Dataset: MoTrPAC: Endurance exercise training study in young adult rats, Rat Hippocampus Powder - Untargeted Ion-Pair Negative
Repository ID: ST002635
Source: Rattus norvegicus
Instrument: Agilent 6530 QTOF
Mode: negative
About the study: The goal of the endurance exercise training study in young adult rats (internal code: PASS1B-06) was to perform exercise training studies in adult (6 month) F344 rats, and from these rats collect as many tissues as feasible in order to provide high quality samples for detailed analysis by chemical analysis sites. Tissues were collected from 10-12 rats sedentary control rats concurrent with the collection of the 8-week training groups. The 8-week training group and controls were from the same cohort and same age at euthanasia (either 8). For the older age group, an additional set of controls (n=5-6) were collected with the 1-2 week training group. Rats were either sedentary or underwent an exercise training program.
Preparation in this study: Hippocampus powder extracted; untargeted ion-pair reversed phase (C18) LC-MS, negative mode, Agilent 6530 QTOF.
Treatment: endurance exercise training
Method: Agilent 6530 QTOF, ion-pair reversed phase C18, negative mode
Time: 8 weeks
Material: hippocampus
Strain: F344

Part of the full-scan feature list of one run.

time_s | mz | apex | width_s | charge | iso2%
475 | 748.004 | 1.4e3 | 6 | - | -
475 | 542.955 | 9.4e2 | 6 | - | -
478 | 1010.048 | 2.2e3 | 4 | - | -
478 | 1032.033 | 1.8e3 | 9 | - | -
479 | 1071.050 | 3.8e3 | 6 | - | -
479 | 983.927 | 3.6e3 | 7 | - | -
479 | 1041.031 | 2.6e3 | 7 | - | -
479 | 1057.046 | 2.2e3 | 4 | - | -
479 | 1063.010 | 1.5e3 | 6 | - | -
479 | 792.987 | 1.5e3 | 5 | - | -
479 | 1079.028 | 1.4e3 | 4 | - | -
479 | 1162.995 | 9.8e2 | 4 | - | -
480 | 1065.041 | 3.3e3 | 6 | - | -
480 | 422.925 | 2.2e3 | 4 | - | -
480 | 1093.039 | 2.1e3 | 6 | 1 | -
480 | 1087.021 | 1.7e3 | 6 | - | -
480 | 992.038 | 1.7e3 | 5 | - | -
480 | 431.988 | 1.4e3 | 6 | - | -
480 | 902.018 | 1.2e3 | 10 | - | -
480 | 1083.053 | 1.1e3 | 6 | - | -
480 | 970.060 | 1.0e3 | 6 | - | -
480 | 553.997 | 9.5e2 | 6 | - | -
481 | 1043.060 | 3.7e3 | 6 | 1 | -
481 | 517.001 | 3.7e3 | 6 | - | -
481 | 697.048 | 2.8e3 | 6 | - | -
481 | 532.012 | 2.2e3 | 6 | - | -
481 | 1077.073 | 2.0e3 | 5 | - | -
481 | 1073.585 | 1.8e3 | 5 | - | -
481 | 763.006 | 1.7e3 | 5 | - | -
481 | 895.045 | 1.7e3 | 6 | - | -
481 | 459.991 | 1.7e3 | 6 | - | -
481 | 461.944 | 1.6e3 | 5 | - | -
481 | 466.004 | 1.6e3 | 6 | - | -
481 | 446.935 | 1.2e3 | 5 | - | -
481 | 444.985 | 1.1e3 | 5 | - | -
481 | 801.989 | 1.0e3 | 6 | - | -
481 | 1077.568 | 9.6e2 | 5 | - | -
482 | 446.998 | 3.8e3 | 5 | - | -
482 | 754.008 | 2.5e3 | 6 | - | -
482 | 1080.583 | 2.4e3 | 5 | 1 | -
482 | 1084.573 | 2.1e3 | 5 | - | -
482 | 810.983 | 1.9e3 | 6 | - | -
482 | 899.066 | 1.8e3 | 7 | - | -
482 | 749.041 | 1.7e3 | 8 | - | -
482 | 1154.023 | 1.3e3 | 7 | - | -
482 | 1085.077 | 1.1e3 | 8 | - | -
483 | 78.955 | 9.8e2 | 7 | - | -
484 | 770.020 | 1.4e3 | 7 | - | -
486 | 1140.095 | 9.3e2 | 7 | - | -
487 | 769.074 | 2.4e3 | 4 | - | -
487 | 717.070 | 1.9e3 | 4 | - | -
487 | 763.064 | 1.5e3 | 5 | - | -
487 | 1062.131 | 1.4e3 | 5 | - | -
487 | 432.017 | 1.4e3 | 4 | - | -
487 | 791.052 | 1.0e3 | 4 | - | -
487 | 845.062 | 9.8e2 | 7 | - | -
488 | 684.062 | 1.3e3 | 5 | - | -
488 | 826.052 | 1.2e3 | 5 | 1 | -
488 | 1047.125 | 1.1e3 | 5 | - | -
488 | 1051.946 | 1.0e3 | 23 | - | -
488 | 911.030 | 9.5e2 | 5 | - | -
489 | 721.056 | 1.8e3 | 7 | 1 | -
489 | 743.037 | 1.2e3 | 6 | - | -
490 | 699.075 | 2.4e3 | 7 | 1 | -
491 | 504.999 | 1.0e3 | 14 | - | -
494 | 984.995 | 1.0e3 | 21 | - | -
499 | 134.047 | 1.0e3 | 5 | - | -
501 | 658.261 | 1.0e3 | 10 | - | -
502 | 463.010 | 1.0e3 | 18 | - | -
508 | 130.944 | 1.7e3 | 4 | - | -
509 | 819.084 | 3.0e3 | 4 | - | -
509 | 516.010 | 2.4e3 | 4 | - | -
509 | 539.095 | 2.1e3 | 4 | - | -
509 | 319.036 | 1.9e3 | 7 | - | -
509 | 710.119 | 1.6e3 | 16 | - | -
509 | 1057.184 | 1.5e3 | 9 | - | -
510 | 1070.650 | 2.8e3 | 10 | - | -
510 | 1084.646 | 2.6e3 | 4 | - | -
510 | 1080.138 | 2.4e3 | 12 | - | -
510 | 1098.100 | 2.2e3 | 11 | - | -
510 | 516.052 | 1.7e3 | 9 | - | -
510 | 1013.163 | 1.4e3 | 10 | - | -
510 | 51.376 | 1.4e3 | 4 | - | -
510 | 66.703 | 1.2e3 | 7 | - | -
510 | 809.059 | 1.2e3 | 10 | - | -
510 | 1066.171 | 1.0e3 | 12 | - | -
510 | 54.576 | 9.7e2 | 9 | - | -
511 | 61.697 | 3.4e3 | 8 | - | -
511 | 889.135 | 2.6e3 | 10 | - | -
511 | 62.333 | 2.3e3 | 7 | - | -
511 | 78.962 | 2.1e3 | 10 | - | -
511 | 63.294 | 2.0e3 | 8 | - | -
511 | 897.116 | 1.8e3 | 11 | - | -
511 | 64.584 | 1.8e3 | 7 | - | -
511 | 81.812 | 1.8e3 | 8 | - | -
511 | 62.174 | 1.7e3 | 8 | - | -
511 | 61.538 | 1.5e3 | 8 | - | -
511 | 576.075 | 1.3e3 | 12 | - | -
511 | 62.015 | 1.2e3 | 7 | - | -
511 | 126.472 | 1.1e3 | 7 | - | -
511 | 65.071 | 1.1e3 | 8 | - | -
511 | 586.047 | 1.1e3 | 17 | - | -
511 | 108.631 | 1.1e3 | 6 | - | -
512 | 60.038 | 4.1e3 | 5 | - | -
512 | 59.880 | 3.9e3 | 6 | - | -
512 | 61.063 | 3.6e3 | 8 | - | -
512 | 59.803 | 3.5e3 | 6 | - | -
512 | 61.168 | 3.3e3 | 7 | - | -
512 | 124.245 | 2.7e3 | 6 | - | -
512 | 61.010 | 2.5e3 | 6 | - | -
512 | 707.138 | 2.1e3 | 9 | - | -
512 | 61.855 | 2.0e3 | 6 | - | -
512 | 100.807 | 1.9e3 | 5 | - | -
512 | 80.625 | 1.9e3 | 6 | - | -
512 | 79.386 | 1.9e3 | 6 | - | -
512 | 79.150 | 1.8e3 | 5 | - | -
512 | 89.837 | 1.8e3 | 6 | - | -
512 | 102.107 | 1.8e3 | 6 | - | -
512 | 75.179 | 1.7e3 | 5 | - | -
512 | 102.172 | 1.6e3 | 6 | - | -
512 | 125.869 | 1.6e3 | 5 | - | -
512 | 61.736 | 1.5e3 | 6 | - | -
512 | 91.840 | 1.4e3 | 7 | - | -
512 | 102.370 | 1.3e3 | 5 | - | -
512 | 60.194 | 1.3e3 | 4 | - | -
512 | 61.274 | 1.3e3 | 6 | - | -
512 | 628.088 | 1.3e3 | 8 | - | -
512 | 89.930 | 1.2e3 | 4 | - | -
512 | 1054.197 | 1.2e3 | 6 | - | -
512 | 144.469 | 1.1e3 | 5 | - | -
512 | 61.907 | 1.1e3 | 4 | - | -
512 | 62.494 | 1.1e3 | 5 | - | -
512 | 60.274 | 1.1e3 | 4 | - | -
512 | 61.379 | 9.9e2 | 4 | - | -
513 | 60.117 | 3.7e3 | 6 | - | -
513 | 1056.186 | 3.6e3 | 13 | - | -
513 | 61.115 | 3.3e3 | 6 | - | -
513 | 60.011 | 3.3e3 | 6 | - | -
513 | 61.617 | 3.2e3 | 7 | - | -
513 | 61.221 | 2.7e3 | 8 | - | -
513 | 79.209 | 2.6e3 | 6 | - | -
513 | 80.507 | 2.6e3 | 6 | - | -
513 | 59.854 | 2.4e3 | 5 | - | -
513 | 61.776 | 2.3e3 | 8 | - | -
513 | 79.328 | 2.3e3 | 6 | - | -
513 | 79.268 | 2.2e3 | 6 | - | -
513 | 91.887 | 2.0e3 | 6 | - | -
513 | 62.386 | 2.0e3 | 5 | - | -
513 | 80.447 | 1.8e3 | 6 | - | -
513 | 75.138 | 1.8e3 | 5 | - | -
513 | 91.793 | 1.8e3 | 7 | - | -
513 | 89.651 | 1.8e3 | 6 | - | -
513 | 102.238 | 1.7e3 | 7 | - | -
513 | 91.699 | 1.6e3 | 6 | - | -
513 | 79.444 | 1.5e3 | 6 | - | -
513 | 90.766 | 1.5e3 | 7 | - | -
513 | 63.507 | 1.5e3 | 9 | - | -
513 | 1060.155 | 1.3e3 | 8 | - | -
513 | 126.686 | 1.3e3 | 5 | - | -
513 | 60.746 | 1.3e3 | 5 | - | -
513 | 103.545 | 1.1e3 | 7 | - | -
513 | 91.981 | 9.8e2 | 5 | - | -
513 | 79.094 | 9.4e2 | 7 | - | -
514 | 80.565 | 3.1e3 | 6 | - | -
514 | 62.227 | 2.9e3 | 7 | - | -
514 | 1160.138 | 2.9e3 | 12 | 1 | -
514 | 793.046 | 2.4e3 | 12 | - | -
514 | 81.931 | 1.9e3 | 8 | - | -
514 | 688.503 | 1.8e3 | 8 | - | -
514 | 63.616 | 1.6e3 | 7 | - | -
514 | 666.102 | 1.6e3 | 9 | - | -
514 | 63.534 | 1.5e3 | 8 | - | -
514 | 63.133 | 1.4e3 | 7 | - | -
514 | 749.039 | 1.3e3 | 11 | - | -
514 | 108.577 | 1.3e3 | 5 | - | -
514 | 60.825 | 1.3e3 | 5 | - | -
514 | 732.078 | 1.2e3 | 12 | - | -
514 | 80.742 | 1.2e3 | 6 | - | -
514 | 100.613 | 1.2e3 | 5 | - | -
514 | 1099.103 | 1.2e3 | 12 | - | -
514 | 56.246 | 1.0e3 | 7 | - | -
514 | 151.318 | 1.0e3 | 5 | - | -
514 | 62.573 | 9.2e2 | 8 | - | -
515 | 1070.152 | 3.4e3 | 10 | 1 | -
515 | 1059.157 | 3.4e3 | 10 | 2 | -
515 | 900.124 | 3.2e3 | 7 | - | -
515 | 63.455 | 3.1e3 | 9 | - | -
515 | 888.633 | 3.0e3 | 11 | 1 | -
515 | 368.039 | 2.8e3 | 12 | - | -
515 | 62.281 | 2.2e3 | 7 | - | -
515 | 885.624 | 2.1e3 | 8 | 2 | -
515 | 814.076 | 1.7e3 | 13 | - | -
515 | 461.998 | 1.6e3 | 13 | - | -
515 | 52.927 | 1.6e3 | 8 | - | -
515 | 443.986 | 1.5e3 | 8 | - | -
515 | 81.871 | 1.5e3 | 7 | - | -
515 | 65.233 | 1.5e3 | 6 | - | -
515 | 1140.106 | 1.5e3 | 10 | 1 | -
515 | 51.300 | 1.4e3 | 5 | - | -
515 | 93.767 | 1.2e3 | 6 | - | -
515 | 64.639 | 1.2e3 | 7 | - | -
515 | 65.886 | 1.1e3 | 9 | - | -
515 | 65.152 | 1.1e3 | 8 | - | -
515 | 127.430 | 1.1e3 | 6 | - | -
515 | 818.996 | 1.0e3 | 11 | - | -
515 | 458.069 | 9.4e2 | 8 | - | -
516 | 504.046 | 3.8e3 | 13 | - | -
516 | 1096.103 | 3.5e3 | 12 | 1 | -
516 | 794.060 | 3.5e3 | 13 | 1 | -
516 | 1081.141 | 3.2e3 | 11 | 2 | -
516 | 558.066 | 2.6e3 | 9 | 1 | -
516 | 896.617 | 2.2e3 | 10 | - | -
516 | 52.854 | 1.7e3 | 8 | - | -
516 | 1092.132 | 1.5e3 | 6 | - | -
516 | 953.146 | 1.4e3 | 14 | - | -
516 | 65.315 | 1.3e3 | 10 | - | -
516 | 1077.183 | 1.3e3 | 13 | - | -
516 | 815.024 | 1.3e3 | 14 | - | -
516 | 66.867 | 1.2e3 | 9 | - | -
516 | 64.259 | 1.1e3 | 7 | - | -
516 | 211.001 | 9.8e2 | 9 | - | -
517 | 606.085 | 3.6e3 | 15 | 1 | -
517 | 1182.121 | 2.3e3 | 15 | 1 | -
517 | 432.036 | 1.9e3 | 15 | - | -
517 | 1118.083 | 1.5e3 | 13 | - | -
517 | 507.020 | 1.5e3 | 5 | - | -
517 | 718.109 | 1.2e3 | 12 | - | -
517 | 942.109 | 1.2e3 | 9 | - | -
517 | 1162.085 | 1.1e3 | 8 | - | -
517 | 1126.635 | 1.1e3 | 4 | - | -
517 | 820.088 | 1.0e3 | 5 | - | -
517 | 464.976 | 1.0e3 | 5 | - | -
517 | 884.289 | 9.7e2 | 11 | - | -
518 | 1100.116 | 4.0e3 | 13 | 1 | 22
518 | 516.011 | 3.4e3 | 11 | - | -
518 | 1163.105 | 3.3e3 | 8 | 1 | 27
518 | 1106.127 | 2.7e3 | 8 | 1 | -
518 | 453.015 | 1.7e3 | 7 | - | -
518 | 529.003 | 1.4e3 | 12 | - | -
518 | 853.219 | 1.3e3 | 12 | - | -
518 | 568.046 | 1.3e3 | 7 | - | -
518 | 939.101 | 1.1e3 | 10 | - | -
518 | 1012.311 | 9.6e2 | 9 | - | -
518 | 509.995 | 9.2e2 | 7 | - | -
519 | 513.037 | 3.5e3 | 10 | - | -
519 | 885.056 | 3.1e3 | 11 | 1 | -
519 | 816.047 | 2.3e3 | 10 | - | -
519 | 835.059 | 2.2e3 | 15 | - | -
519 | 1185.094 | 2.0e3 | 7 | 1 | -
519 | 915.109 | 2.0e3 | 6 | - | -
519 | 937.092 | 1.5e3 | 5 | - | -
519 | 822.060 | 1.4e3 | 10 | - | -
520 | 526.028 | 2.4e3 | 18 | - | -
520 | 535.019 | 2.2e3 | 7 | - | -
520 | 560.080 | 1.4e3 | 5 | - | -
520 | 970.032 | 1.4e3 | 12 | - | -
520 | 920.033 | 9.8e2 | 6 | - | -
520 | 537.992 | 9.5e2 | 6 | - | -
521 | 532.044 | 3.2e3 | 10 | - | -
521 | 608.030 | 1.5e3 | 9 | - | -
521 | 617.022 | 1.2e3 | 9 | - | -
521 | 1051.945 | 1.1e3 | 14 | - | -
521 | 1122.101 | 1.0e3 | 6 | - | -
522 | 1011.310 | 2.2e3 | 11 | - | -
522 | 600.989 | 1.3e3 | 12 | - | -
523 | 879.038 | 9.4e2 | 9 | - | -
524 | 986.007 | 9.2e2 | 10 | - | -
525 | 306.076 | 1.7e3 | 7 | - | -
527 | 506.156 | 3.4e3 | 10 | 1 | -
527 | 875.199 | 1.3e3 | 8 | - | -
528 | 956.971 | 1.3e3 | 11 | - | -
532 | 132.924 | 1.1e3 | 4 | - | -
536 | 130.944 | 1.1e3 | 12 | - | -
537 | 675.108 | 9.8e2 | 4 | - | -
539 | 1002.171 | 3.7e3 | 4 | 1 | -
539 | 528.140 | 1.3e3 | 4 | - | -
539 | 59.015 | 1.1e3 | 10 | - | -
540 | 962.184 | 3.0e3 | 5 | 1 | -
540 | 671.077 | 2.0e3 | 4 | - | -
540 | 677.091 | 1.9e3 | 5 | - | -
540 | 740.086 | 1.8e3 | 4 | - | -
540 | 950.701 | 1.3e3 | 4 | - | -
540 | 445.978 | 1.0e3 | 11 | - | -
540 | 972.168 | 1.0e3 | 4 | - | -
540 | 1140.286 | 9.5e2 | 6 | - | -
541 | 844.358 | 3.1e3 | 11 | 1 | 22
541 | 712.072 | 2.4e3 | 9 | 1 | -
541 | 1118.308 | 1.6e3 | 5 | 1 | -
541 | 928.211 | 1.3e3 | 9 | - | -
541 | 1102.248 | 1.2e3 | 11 | - | -
541 | 947.177 | 1.0e3 | 10 | - | -
542 | 1090.755 | 1.2e3 | 10 | 2 | -
542 | 318.095 | 1.1e3 | 7 | - | -
543 | 652.171 | 3.7e3 | 10 | 1 | 23
543 | 667.065 | 2.3e3 | 10 | - | -
543 | 482.101 | 1.1e3 | 7 | - | -
544 | 948.173 | 1.5e3 | 7 | 1 | -
544 | 669.061 | 1.3e3 | 10 | - | -
544 | 607.122 | 1.2e3 | 6 | - | -
544 | 739.024 | 9.4e2 | 5 | - | -
545 | 261.073 | 3.1e3 | 8 | - | -
545 | 802.312 | 1.3e3 | 11 | - | -
545 | 929.213 | 1.1e3 | 4 | - | -
546 | 247.058 | 2.0e3 | 8 | - | -
546 | 275.088 | 1.7e3 | 7 | - | -
546 | 731.102 | 1.4e3 | 9 | - | -
546 | 909.222 | 9.7e2 | 5 | - | -
547 | 773.198 | 2.6e3 | 6 | 1 | -
547 | 1007.238 | 2.4e3 | 6 | 1 | 30
547 | 895.207 | 1.2e3 | 7 | 1 | -
547 | 1029.223 | 1.1e3 | 6 | - | -
548 | 974.205 | 1.8e3 | 14 | - | -
548 | 903.171 | 1.3e3 | 6 | - | -
548 | 881.193 | 1.2e3 | 7 | - | -
548 | 1166.274 | 1.2e3 | 8 | 1 | -
548 | 734.067 | 1.1e3 | 8 | - | -
549 | 485.101 | 3.9e3 | 8 | 1 | 18
549 | 1097.253 | 2.2e3 | 5 | - | -
549 | 1119.234 | 1.3e3 | 5 | 1 | -
549 | 964.173 | 1.3e3 | 8 | - | -
549 | 1188.253 | 1.0e3 | 5 | - | -
550 | 279.011 | 1.4e3 | 5 | - | -
550 | 397.038 | 1.4e3 | 6 | - | -
551 | 1170.200 | 1.3e3 | 6 | - | -
552 | 866.142 | 3.1e3 | 8 | - | -
552 | 1148.219 | 2.2e3 | 5 | 1 | -
553 | 304.062 | 2.6e3 | 5 | - | -
554 | 1055.198 | 3.6e3 | 6 | 1 | -
554 | 1033.215 | 3.2e3 | 6 | 1 | 87
554 | 117.020 | 2.9e3 | 10 | - | -
554 | 888.125 | 1.8e3 | 6 | 1 | -
555 | 632.101 | 2.5e3 | 5 | - | -
555 | 1077.179 | 2.3e3 | 6 | 1 | -
555 | 654.081 | 2.2e3 | 4 | - | -
555 | 865.118 | 2.1e3 | 4 | - | -
555 | 768.127 | 1.8e3 | 8 | - | -
555 | 421.064 | 1.8e3 | 5 | - | -
555 | 557.092 | 1.6e3 | 6 | - | -
555 | 564.064 | 1.3e3 | 10 | - | -
555 | 887.097 | 1.2e3 | 6 | - | -
555 | 867.146 | 1.2e3 | 7 | - | -
555 | 984.995 | 1.2e3 | 16 | - | -
555 | 1099.162 | 9.6e2 | 7 | - | -
556 | 1079.177 | 3.6e3 | 4 | 1 | -
556 | 236.024 | 2.6e3 | 6 | - | -
557 | 1057.192 | 4.0e3 | 5 | 1 | -
557 | 868.141 | 3.3e3 | 5 | 1 | -
557 | 61.989 | 2.9e3 | 6 | - | -
557 | 931.135 | 2.0e3 | 4 | - | -
557 | 953.119 | 1.8e3 | 10 | - | -
557 | 404.149 | 1.6e3 | 4 | - | -
557 | 1101.158 | 1.3e3 | 5 | - | -
558 | 720.099 | 2.4e3 | 4 | - | -
558 | 322.045 | 1.6e3 | 6 | - | -
558 | 717.122 | 1.3e3 | 6 | - | -
558 | 783.096 | 1.1e3 | 4 | - | -
558 | 966.007 | 9.2e2 | 7 | - | -
559 | 711.031 | 3.2e3 | 5 | 1 | -
559 | 820.046 | 3.0e3 | 5 | 1 | -
559 | 711.106 | 1.2e3 | 6 | - | -
559 | 642.018 | 1.2e3 | 4 | - | -
560 | 672.007 | 3.0e3 | 4 | - | -
560 | 1197.046 | 2.3e3 | 7 | 1 | -
560 | 669.034 | 2.3e3 | 4 | - | -
560 | 934.094 | 1.6e3 | 6 | - | -
560 | 603.000 | 1.2e3 | 8 | - | -
560 | 951.129 | 1.1e3 | 9 | - | -
561 | 133.014 | 2.5e3 | 5 | - | -
561 | 1177.196 | 2.2e3 | 9 | 1 | -
561 | 912.111 | 1.8e3 | 12 | - | -
561 | 685.005 | 1.0e3 | 7 | - | -
561 | 1169.055 | 1.0e3 | 5 | - | -
561 | 1191.035 | 9.3e2 | 5 | - | -
562 | 1054.020 | 1.8e3 | 5 | - | -
562 | 664.973 | 1.6e3 | 5 | - | -
562 | 839.091 | 1.5e3 | 9 | - | -
562 | 644.029 | 9.4e2 | 9 | - | -
563 | 981.082 | 3.9e3 | 9 | 1 | -
563 | 823.082 | 1.4e3 | 8 | - | -
563 | 969.052 | 1.0e3 | 5 | - | -
564 | 778.045 | 2.0e3 | 8 | - | -
564 | 810.171 | 1.7e3 | 4 | - | -
564 | 1010.077 | 1.1e3 | 6 | - | -
565 | 994.116 | 2.1e3 | 8 | 1 | -
565 | 165.040 | 1.1e3 | 5 | - | -
566 | 819.072 | 3.1e3 | 9 | 1 | -
566 | 785.064 | 2.4e3 | 8 | 1 | -
566 | 841.058 | 1.3e3 | 9 | 1 | -
566 | 1142.116 | 1.2e3 | 8 | 1 | -
567 | 325.072 | 2.0e3 | 5 | - | -
567 | 732.067 | 1.6e3 | 6 | - | -
567 | 755.109 | 1.4e3 | 7 | - | -
568 | 742.116 | 3.1e3 | 8 | 1 | -
568 | 931.159 | 2.2e3 | 6 | 1 | -
568 | 953.136 | 2.0e3 | 6 | 1 | 37
568 | 1016.096 | 1.9e3 | 10 | 1 | -
568 | 976.116 | 1.4e3 | 11 | - | -
568 | 890.137 | 1.2e3 | 5 | - | -
568 | 284.089 | 1.1e3 | 5 | - | -
569 | 499.129 | 2.4e3 | 8 | - | -
